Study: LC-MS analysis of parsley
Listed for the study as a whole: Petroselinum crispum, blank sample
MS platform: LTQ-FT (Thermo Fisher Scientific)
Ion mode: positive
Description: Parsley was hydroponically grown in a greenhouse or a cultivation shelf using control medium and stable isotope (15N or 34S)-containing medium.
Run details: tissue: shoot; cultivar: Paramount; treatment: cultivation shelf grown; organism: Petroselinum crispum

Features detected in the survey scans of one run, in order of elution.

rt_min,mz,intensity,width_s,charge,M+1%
56.32,673.2210,1.1e5,52,-,-
56.32,809.2048,9.1e4,29,-,-
56.32,625.1406,8.9e4,29,-,-
56.32,1105.7797,8.1e4,26,-,-
56.32,1125.8731,8.0e4,44,-,-
56.32,490.1714,6.3e4,8,-,-
56.32,674.4836,5.3e4,50,-,-
56.32,147.0441,3.9e4,22,-,-
56.32,1183.2061,3.8e4,24,-,-
56.32,147.0436,3.8e4,36,-,-
56.35,597.1010,1.4e5,43,-,-
56.35,604.2030,1.2e5,26,-,-
56.35,394.9295,7.8e4,20,-,-
56.35,771.1776,7.3e4,37,-,-
56.35,956.2447,7.2e4,28,-,-
56.35,966.1223,7.0e4,54,-,-
56.35,482.1017,6.8e4,44,-,-
56.35,483.0731,5.7e4,54,-,-
56.35,1396.3534,5.6e4,26,2,134
56.35,586.6051,5.3e4,26,-,-
56.35,1144.7248,5.1e4,18,-,-
56.35,552.8822,4.9e4,14,-,-
56.35,519.9629,4.5e4,46,-,-
56.35,327.6881,4.4e4,41,-,-
56.35,936.2288,4.3e4,20,-,-
56.38,959.6770,1.3e5,52,-,-
56.38,518.4638,1.2e5,52,-,-
56.38,563.8353,9.6e4,50,-,-
56.38,643.1514,9.5e4,18,1,41
56.38,394.9237,9.3e4,12,-,-
56.38,368.5985,9.0e4,12,-,-
56.38,610.5664,8.7e4,50,-,-
56.38,518.8377,8.7e4,50,-,-
56.38,460.7457,8.5e4,12,-,-
56.38,480.4915,6.9e4,46,-,-
56.38,615.7936,6.7e4,46,-,-
56.38,1397.3559,6.6e4,30,-,-
56.38,397.1045,6.5e4,16,-,-
56.38,1137.3227,6.5e4,26,-,-
56.38,1118.1736,6.4e4,32,-,-
